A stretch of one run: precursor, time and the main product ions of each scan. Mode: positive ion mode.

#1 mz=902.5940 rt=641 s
{285.1117, 24}  {315.1053, 15}  {330.1433, 17}  {349.1260, 42}  {405.1855, 17}  {406.1880, 33}  {423.2053, 15}  {538.3079, 16}
{738.5434, 17}  {835.6066, 16}  {839.5565, 17}  {899.5883, 93}  {900.5944, 28}  {902.5983, 100}

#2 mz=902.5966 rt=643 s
{309.1303, 22}  {324.1449, 19}  {349.1299, 66}  {378.1971, 21}  {405.1877, 34}  {406.1747, 23}  {423.2036, 37}  {463.2521, 25}
{738.5570, 22}  {777.4573, 21}  {842.6014, 22}  {899.5872, 79}  {900.5784, 62}  {902.5945, 100}

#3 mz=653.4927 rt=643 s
{97.1009, 16}  {177.1128, 16}  {224.0984, 16}  {265.0760, 33}  {267.0888, 18}  {268.0860, 23}  {279.0854, 33}  {279.2365, 18}
{285.1147, 22}  {322.9375, 17}  {362.1894, 15}  {371.2415, 17}  {511.5798, 16}  {653.4958, 100}

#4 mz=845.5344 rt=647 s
{167.9795, 19}  {184.0765, 24}  {313.2162, 19}  {323.1158, 21}  {333.1074, 19}  {339.1216, 33}  {349.1260, 32}  {368.1357, 19}
{379.1088, 21}  {409.1614, 24}  {619.2949, 18}  {842.5720, 34}  {843.5876, 31}  {845.5322, 100}

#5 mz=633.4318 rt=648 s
{151.0632, 5}  {159.1205, 5}  {216.9249, 6}  {223.0602, 7}  {241.0686, 6}  {409.1805, 10}  {411.1979, 6}  {474.4127, 7}
{477.3268, 5}  {521.3061, 38}  {522.3080, 13}  {631.3882, 6}  {631.4642, 7}  {633.4327, 100}

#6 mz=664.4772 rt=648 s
{234.1105, 11}  {260.1353, 9}  {279.0893, 18}  {297.0912, 9}  {438.2470, 14}  {446.3258, 9}  {492.3370, 9}  {550.3709, 23}
{551.3790, 11}  {552.3506, 21}  {553.3499, 16}  {661.4840, 22}  {662.4933, 100}  {664.4805, 72}

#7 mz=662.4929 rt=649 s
{115.1140, 18}  {183.0609, 20}  {221.0432, 18}  {225.0599, 19}  {270.9767, 19}  {440.2249, 22}  {549.3408, 32}  {550.3667, 35}
{551.3723, 22}  {552.3568, 32}  {553.3436, 27}  {660.4753, 36}  {660.6371, 33}  {662.4932, 100}

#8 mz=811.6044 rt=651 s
{184.0730, 59}  {305.1012, 24}  {323.1163, 100}  {360.1440, 44}  {362.1624, 50}  {363.1675, 29}  {379.1741, 72}  {380.1715, 77}
{397.1883, 25}  {436.2315, 68}  {627.5396, 24}  {750.4966, 26}  {809.5864, 24}  {811.5983, 66}

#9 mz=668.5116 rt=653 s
{171.9688, 12}  {207.1069, 15}  {233.0811, 20}  {235.0985, 51}  {235.1240, 14}  {251.0888, 19}  {261.0747, 18}  {266.1134, 15}
{279.0890, 100}  {280.0897, 24}  {297.0974, 39}  {299.3092, 14}  {335.2094, 14}  {665.4834, 12}

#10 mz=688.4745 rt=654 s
{163.0744, 12}  {184.0751, 19}  {227.1347, 12}  {446.2035, 12}  {455.2825, 15}  {549.5057, 14}  {574.3533, 13}  {576.3511, 31}
{578.3523, 12}  {617.5451, 14}  {619.5502, 12}  {685.4351, 15}  {686.4575, 25}  {688.4756, 100}

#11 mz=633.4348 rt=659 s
{197.0810, 7}  {223.0594, 5}  {235.2168, 5}  {241.0714, 13}  {242.0832, 5}  {267.2375, 4}  {403.2509, 6}  {409.1804, 9}
{521.3134, 35}  {522.3108, 6}  {523.3240, 13}  {524.3276, 5}  {630.5836, 6}  {633.4342, 100}

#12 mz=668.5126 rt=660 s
{121.1156, 12}  {135.0082, 15}  {217.0927, 17}  {226.9516, 12}  {227.0963, 11}  {233.0793, 14}  {279.0889, 100}  {280.0879, 21}
{297.1005, 66}  {306.8191, 13}  {312.3014, 22}  {315.1056, 11}  {409.2173, 17}  {666.5924, 16}

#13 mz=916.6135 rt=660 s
{306.1371, 10}  {307.1848, 10}  {333.1991, 10}  {360.1876, 12}  {378.1931, 13}  {379.1945, 10}  {380.1920, 12}  {605.5572, 10}
{782.5536, 10}  {857.5872, 11}  {859.5947, 12}  {903.1987, 12}  {914.5963, 100}  {916.6085, 91}

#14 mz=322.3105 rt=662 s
{97.0534, 14}  {110.0582, 13}  {111.0601, 7}  {124.0760, 6}  {140.1093, 7}  {175.0529, 6}  {194.1469, 9}  {208.2084, 6}
{235.9888, 6}  {265.1424, 6}  {279.1505, 13}  {280.2975, 7}  {320.1809, 8}  {322.3118, 100}

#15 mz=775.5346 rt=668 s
{118.0875, 6}  {155.0925, 6}  {184.0753, 26}  {184.1231, 6}  {185.0789, 6}  {233.1637, 7}  {297.1131, 7}  {307.0799, 11}
{316.2998, 6}  {391.2753, 6}  {648.4566, 15}  {663.4092, 11}  {772.5989, 9}  {775.5361, 100}

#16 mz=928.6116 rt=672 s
{124.0914, 8}  {203.1282, 8}  {204.1437, 8}  {207.1283, 8}  {243.7311, 7}  {334.1610, 11}  {365.1918, 7}  {372.1819, 11}
{636.4251, 7}  {736.7559, 8}  {747.4998, 12}  {868.5781, 7}  {926.6711, 8}  {928.6072, 100}

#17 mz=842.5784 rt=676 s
{124.0876, 12}  {132.1003, 10}  {269.1011, 12}  {318.1697, 11}  {325.1036, 10}  {346.1319, 10}  {346.1602, 22}  {347.1718, 11}
{348.1681, 10}  {364.1837, 11}  {730.4822, 12}  {782.5547, 19}  {839.6028, 23}  {842.5775, 100}

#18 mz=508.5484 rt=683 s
{83.0905, 6}  {95.0748, 6}  {98.0949, 6}  {138.1329, 6}  {236.2397, 10}  {240.2653, 5}  {254.2858, 9}  {256.2614, 10}
{264.2711, 7}  {265.2723, 6}  {314.3303, 7}  {492.5475, 8}  {506.5355, 5}  {508.5510, 100}

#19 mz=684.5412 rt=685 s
{149.0478, 38}  {207.0663, 18}  {221.0834, 38}  {225.0753, 100}  {226.0780, 25}  {239.0934, 42}  {240.0953, 29}  {243.0890, 19}
{285.0129, 21}  {341.0185, 20}  {355.0639, 47}  {357.0692, 34}  {359.0306, 70}  {429.0851, 62}

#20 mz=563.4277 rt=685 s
{98.1045, 17}  {162.9909, 14}  {169.0482, 14}  {191.0872, 14}  {227.0452, 15}  {228.0708, 13}  {282.2811, 20}  {350.9106, 15}
{451.3036, 36}  {461.9584, 13}  {560.5142, 21}  {560.5890, 17}  {561.4274, 15}  {563.4300, 100}

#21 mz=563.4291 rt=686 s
{115.0868, 15}  {133.0911, 14}  {134.0146, 13}  {135.0047, 12}  {162.0508, 17}  {187.1019, 15}  {282.2745, 17}  {309.3251, 17}
{310.3082, 14}  {310.3446, 15}  {451.3026, 23}  {453.3051, 13}  {560.5049, 23}  {563.4307, 100}

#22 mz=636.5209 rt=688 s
{136.1125, 16}  {179.0742, 19}  {189.1279, 14}  {192.1437, 33}  {197.0799, 19}  {207.0668, 43}  {223.1418, 14}  {225.0780, 100}
{243.0898, 15}  {250.2296, 14}  {264.1266, 34}  {404.3562, 13}  {535.7250, 14}  {633.4697, 14}

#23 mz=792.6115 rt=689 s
{146.9870, 22}  {150.8952, 13}  {165.1170, 14}  {184.0740, 100}  {214.1445, 13}  {288.1898, 13}  {593.3992, 13}  {604.5825, 13}
{634.4764, 13}  {661.4774, 15}  {735.5223, 25}  {736.4867, 17}  {789.6254, 23}  {790.5511, 19}

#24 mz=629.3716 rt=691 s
{101.0699, 16}  {186.1238, 16}  {189.0320, 17}  {279.2360, 16}  {282.3237, 17}  {283.9159, 16}  {309.2114, 16}  {375.2463, 16}
{425.3252, 16}  {488.0972, 17}  {560.0982, 18}  {560.4135, 19}  {569.4044, 17}  {629.3708, 100}

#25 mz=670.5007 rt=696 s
{119.0826, 5}  {204.1373, 6}  {207.0618, 4}  {239.1097, 4}  {265.1762, 4}  {383.2979, 4}  {428.2403, 5}  {446.2527, 11}
{552.5255, 5}  {556.4808, 4}  {558.3749, 31}  {559.3793, 13}  {610.5002, 4}  {670.4987, 100}

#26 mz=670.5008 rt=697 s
{101.0820, 3}  {177.0858, 3}  {181.0496, 2}  {204.1378, 3}  {278.1278, 3}  {446.2549, 9}  {447.2518, 5}  {497.3705, 2}
{558.3755, 19}  {559.3817, 5}  {560.3743, 2}  {578.3239, 3}  {630.6603, 2}  {670.5012, 100}

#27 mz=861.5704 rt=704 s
{273.1026, 16}  {273.1979, 15}  {309.1672, 14}  {311.1101, 33}  {324.1504, 13}  {352.1194, 13}  {385.1949, 14}  {419.2160, 13}
{425.2490, 12}  {621.3816, 12}  {802.5898, 12}  {803.6016, 14}  {858.6132, 22}  {861.5694, 100}

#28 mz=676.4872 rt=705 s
{174.1550, 31}  {177.0921, 59}  {221.0838, 29}  {238.1867, 29}  {240.1049, 29}  {327.2140, 37}  {391.2078, 31}  {392.8706, 31}
{418.2641, 33}  {434.3648, 33}  {451.2348, 30}  {564.3624, 45}  {673.5090, 34}  {676.4837, 100}

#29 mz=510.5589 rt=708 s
{100.0811, 16}  {221.1469, 12}  {254.2830, 30}  {255.2892, 12}  {256.2671, 29}  {282.3071, 19}  {284.2941, 15}  {369.2596, 11}
{420.2990, 12}  {469.3845, 14}  {492.5596, 15}  {507.5226, 12}  {508.5800, 100}  {510.5617, 75}

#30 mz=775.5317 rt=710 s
{184.0730, 17}  {185.0769, 5}  {221.0761, 7}  {264.0949, 8}  {265.0775, 9}  {267.0890, 6}  {308.0955, 6}  {337.1433, 5}
{575.4263, 6}  {661.4233, 6}  {663.4058, 10}  {771.6283, 5}  {773.5437, 5}  {775.5328, 100}

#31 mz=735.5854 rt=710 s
{184.0726, 16}  {233.1285, 26}  {237.0993, 18}  {279.1291, 37}  {391.2600, 100}  {392.2624, 25}  {409.2675, 19}  {410.2764, 13}
{521.3942, 38}  {523.4094, 14}  {539.4009, 20}  {651.5267, 14}  {652.5518, 15}  {735.5808, 38}

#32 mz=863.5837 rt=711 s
{86.0941, 12}  {137.1042, 13}  {278.1945, 11}  {291.0854, 13}  {303.1216, 12}  {311.1139, 12}  {362.1641, 23}  {407.1765, 12}
{521.3955, 14}  {803.5739, 17}  {861.5730, 61}  {861.6458, 17}  {861.9095, 12}  {863.5807, 100}

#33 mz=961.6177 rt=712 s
{207.1254, 17}  {351.1416, 16}  {494.1819, 18}  {596.3707, 20}  {607.0738, 16}  {667.2341, 17}  {707.4579, 17}  {780.7420, 18}
{893.6404, 17}  {901.5912, 22}  {957.6616, 24}  {958.6616, 51}  {959.6562, 48}  {961.6185, 100}

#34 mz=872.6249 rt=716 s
{323.1143, 21}  {324.1212, 10}  {334.1634, 10}  {353.2643, 10}  {379.1722, 13}  {397.1892, 14}  {449.1837, 11}  {551.3136, 12}
{812.6028, 16}  {813.5955, 11}  {844.6532, 10}  {868.7496, 12}  {870.6057, 40}  {872.6216, 100}

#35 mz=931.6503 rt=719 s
{87.0447, 17}  {124.0825, 17}  {186.1295, 14}  {287.1814, 14}  {307.1705, 14}  {323.1132, 19}  {459.1383, 13}  {607.3970, 13}
{618.5145, 15}  {775.5184, 18}  {802.5598, 13}  {928.6843, 17}  {929.6760, 32}  {931.6434, 100}

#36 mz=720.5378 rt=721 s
{165.0547, 13}  {232.1301, 12}  {324.1387, 15}  {334.2065, 12}  {392.2762, 12}  {436.2639, 14}  {496.2852, 21}  {497.2884, 13}
{577.5068, 15}  {601.5148, 14}  {608.4107, 56}  {609.4116, 24}  {717.5385, 16}  {720.5352, 100}

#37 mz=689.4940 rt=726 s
{109.1055, 10}  {121.0649, 12}  {239.0505, 16}  {240.0638, 9}  {242.0637, 9}  {313.3145, 10}  {383.0959, 10}  {421.9985, 10}
{577.3689, 28}  {577.4173, 9}  {686.1788, 10}  {686.4586, 12}  {686.6683, 15}  {689.4946, 100}

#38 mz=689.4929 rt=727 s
{104.0084, 5}  {107.0901, 4}  {124.0863, 5}  {131.0298, 6}  {223.1283, 5}  {283.0147, 6}  {315.1475, 4}  {425.9678, 4}
{453.7384, 5}  {465.2445, 11}  {577.3696, 33}  {578.3710, 6}  {620.5402, 7}  {689.4932, 100}

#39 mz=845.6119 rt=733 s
{184.0744, 12}  {279.0854, 23}  {280.0880, 20}  {375.0050, 12}  {444.3981, 12}  {446.2480, 11}  {543.3985, 12}  {591.1548, 13}
{782.5598, 11}  {783.5806, 17}  {785.5963, 15}  {842.6265, 12}  {843.6080, 30}  {845.6103, 100}

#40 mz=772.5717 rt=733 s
{102.0760, 19}  {158.9658, 17}  {184.0738, 70}  {195.0093, 24}  {267.0878, 24}  {339.1484, 19}  {350.1943, 23}  {391.2833, 49}
{424.2676, 17}  {439.3504, 18}  {480.3320, 20}  {519.3759, 21}  {770.5676, 19}  {772.5679, 100}

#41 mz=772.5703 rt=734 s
{101.0674, 14}  {184.0741, 33}  {198.0829, 11}  {207.1368, 21}  {210.0733, 11}  {265.0675, 12}  {322.1236, 13}  {322.2093, 11}
{335.2178, 13}  {391.2787, 48}  {425.2708, 15}  {480.3298, 20}  {555.4000, 11}  {772.5671, 100}

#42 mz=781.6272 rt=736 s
{146.9829, 21}  {184.0742, 19}  {207.1030, 12}  {235.0969, 51}  {279.0870, 100}  {280.0885, 19}  {297.0969, 78}  {334.1242, 16}
{336.1431, 38}  {336.1989, 14}  {337.1467, 15}  {353.1611, 67}  {354.1665, 15}  {599.4999, 16}

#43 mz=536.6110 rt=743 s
{80.9480, 17}  {108.0928, 21}  {132.9832, 16}  {162.0492, 32}  {186.9170, 17}  {233.0389, 17}  {254.2816, 19}  {264.2626, 16}
{279.2300, 17}  {282.2773, 22}  {282.3245, 16}  {284.2942, 19}  {285.2946, 17}  {536.6093, 100}

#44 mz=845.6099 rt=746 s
{184.0767, 8}  {235.0960, 8}  {270.9773, 6}  {279.0847, 13}  {297.0940, 7}  {298.0902, 9}  {298.9723, 6}  {352.9014, 7}
{733.4871, 6}  {783.5936, 7}  {842.6538, 14}  {842.7199, 10}  {843.6087, 23}  {845.6072, 100}

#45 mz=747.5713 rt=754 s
{97.1222, 9}  {132.1200, 7}  {184.0758, 14}  {216.9163, 6}  {226.9487, 6}  {265.2483, 6}  {286.1777, 6}  {560.5140, 6}
{603.5440, 9}  {635.4417, 13}  {636.5439, 6}  {744.3273, 7}  {745.5578, 21}  {747.5727, 100}

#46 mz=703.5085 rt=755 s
{120.8657, 9}  {184.0732, 24}  {253.0752, 9}  {279.1944, 9}  {297.0821, 9}  {298.0197, 10}  {519.3942, 9}  {560.5057, 12}
{561.5013, 14}  {591.3781, 36}  {634.5174, 13}  {639.5065, 16}  {645.4990, 15}  {703.5101, 100}

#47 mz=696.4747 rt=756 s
{90.9794, 5}  {163.0756, 6}  {181.0505, 5}  {235.0612, 8}  {253.0720, 32}  {309.1353, 8}  {311.1448, 6}  {436.3843, 5}
{560.4998, 100}  {560.5820, 8}  {561.5036, 32}  {562.5024, 12}  {693.5244, 7}  {694.6238, 10}

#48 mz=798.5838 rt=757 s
{86.0979, 14}  {117.0936, 17}  {133.1071, 15}  {158.9657, 17}  {163.0900, 14}  {181.0500, 15}  {209.0784, 25}  {253.0703, 25}
{258.1489, 18}  {260.1648, 17}  {386.2787, 14}  {560.4996, 38}  {561.5036, 38}  {798.5847, 100}

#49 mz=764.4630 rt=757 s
{95.0842, 14}  {125.0010, 16}  {158.9641, 52}  {184.0747, 49}  {185.0750, 22}  {226.9531, 100}  {265.1844, 13}  {377.2679, 13}
{380.7508, 18}  {439.2168, 20}  {554.4045, 23}  {560.5046, 15}  {603.5301, 14}  {761.5687, 22}

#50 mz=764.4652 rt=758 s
{83.0596, 14}  {105.8847, 14}  {111.1503, 13}  {120.9670, 13}  {158.9652, 33}  {184.0752, 100}  {199.0946, 12}  {226.9520, 61}
{279.0837, 21}  {351.2577, 12}  {480.3284, 17}  {554.4053, 16}  {560.4990, 13}  {762.5964, 15}

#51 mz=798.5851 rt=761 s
{98.0908, 5}  {118.0853, 5}  {209.0852, 5}  {226.9566, 4}  {249.1080, 6}  {310.1360, 5}  {348.1434, 6}  {349.1471, 8}
{363.2273, 5}  {536.9628, 5}  {560.5034, 15}  {561.5024, 10}  {603.5145, 6}  {798.5889, 100}

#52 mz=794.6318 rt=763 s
{118.0875, 25}  {181.0509, 40}  {235.0586, 26}  {258.1490, 25}  {302.1398, 29}  {304.1534, 39}  {330.1391, 36}  {348.1461, 100}
{404.2055, 25}  {405.2091, 29}  {686.4536, 26}  {790.5571, 51}  {791.5726, 51}  {792.5767, 28}

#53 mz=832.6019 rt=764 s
{146.9836, 31}  {154.0956, 24}  {177.1109, 26}  {226.9491, 44}  {256.9630, 24}  {326.0937, 24}  {334.1296, 25}  {631.9772, 24}
{649.5201, 38}  {719.4825, 26}  {791.1720, 23}  {829.6221, 36}  {830.6173, 33}  {832.5959, 100}

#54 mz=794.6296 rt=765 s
{181.0493, 29}  {184.0727, 43}  {258.1512, 38}  {302.1399, 28}  {304.1563, 24}  {309.1331, 17}  {348.1439, 100}  {349.1468, 21}
{404.2088, 19}  {422.2216, 23}  {534.3469, 21}  {686.4760, 17}  {790.5538, 31}  {791.5732, 22}

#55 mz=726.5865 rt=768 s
{120.9690, 22}  {164.1552, 14}  {181.0513, 42}  {181.0859, 19}  {183.1072, 15}  {193.1260, 16}  {207.0643, 24}  {209.0842, 43}
{253.0712, 100}  {254.0771, 22}  {309.1361, 17}  {388.2774, 15}  {685.4271, 22}  {686.4437, 22}

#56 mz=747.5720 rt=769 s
{106.9549, 15}  {163.0770, 15}  {184.0741, 15}  {226.9516, 17}  {233.0326, 13}  {253.0732, 14}  {283.1698, 14}  {298.8795, 16}
{421.9218, 13}  {469.4306, 14}  {539.4058, 15}  {605.5466, 14}  {745.5585, 34}  {747.5736, 100}

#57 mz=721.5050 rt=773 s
{199.1303, 10}  {286.8239, 10}  {495.2637, 11}  {526.0221, 12}  {551.3247, 13}  {605.5455, 11}  {607.3878, 11}  {608.3983, 10}
{663.4480, 13}  {677.9819, 13}  {685.4343, 100}  {686.4446, 19}  {718.5280, 10}  {719.4776, 27}

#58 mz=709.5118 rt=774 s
{104.0067, 12}  {495.2680, 52}  {496.2679, 35}  {551.3268, 100}  {552.3266, 16}  {593.4070, 14}  {607.3880, 70}  {608.3918, 43}
{609.3893, 14}  {663.4547, 52}  {664.4566, 53}  {695.4584, 11}  {705.5125, 27}  {706.5214, 37}

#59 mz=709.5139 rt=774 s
{439.2057, 11}  {463.2860, 12}  {495.2629, 25}  {496.2691, 18}  {551.3279, 86}  {552.3325, 28}  {594.3986, 15}  {607.3918, 100}
{608.3916, 44}  {663.4536, 48}  {664.4623, 26}  {665.4520, 12}  {705.5184, 12}  {706.5190, 17}

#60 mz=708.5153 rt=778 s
{350.1552, 7}  {495.2706, 47}  {496.2767, 17}  {497.2765, 11}  {551.3325, 91}  {552.3343, 28}  {553.3524, 10}  {607.3943, 100}
{608.3981, 45}  {609.4092, 17}  {663.4583, 78}  {664.4608, 37}  {665.4618, 9}  {705.5234, 13}

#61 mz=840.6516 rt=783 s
{176.1172, 23}  {178.1249, 22}  {181.0988, 23}  {182.0914, 15}  {207.1192, 17}  {279.0858, 55}  {280.0936, 17}  {297.0967, 100}
{298.0991, 24}  {354.1530, 17}  {409.2184, 20}  {410.2263, 18}  {701.4133, 20}  {703.5061, 16}

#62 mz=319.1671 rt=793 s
{124.0802, 8}  {146.0869, 8}  {158.0811, 9}  {187.9592, 10}  {198.0969, 9}  {203.0970, 9}  {213.1148, 42}  {214.1137, 9}
{236.1071, 16}  {237.1119, 45}  {237.2697, 8}  {238.1093, 33}  {278.1378, 11}  {319.1668, 100}

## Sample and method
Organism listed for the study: Homo sapiens
Mass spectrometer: maXis
Preparation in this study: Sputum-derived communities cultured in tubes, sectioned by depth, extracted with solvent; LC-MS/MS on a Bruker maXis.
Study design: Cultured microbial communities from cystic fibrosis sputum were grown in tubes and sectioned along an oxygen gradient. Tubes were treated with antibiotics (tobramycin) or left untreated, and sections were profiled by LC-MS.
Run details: treatment: tobramycin; material: sputum culture section
Project: 3D WinCF Tubes
Repository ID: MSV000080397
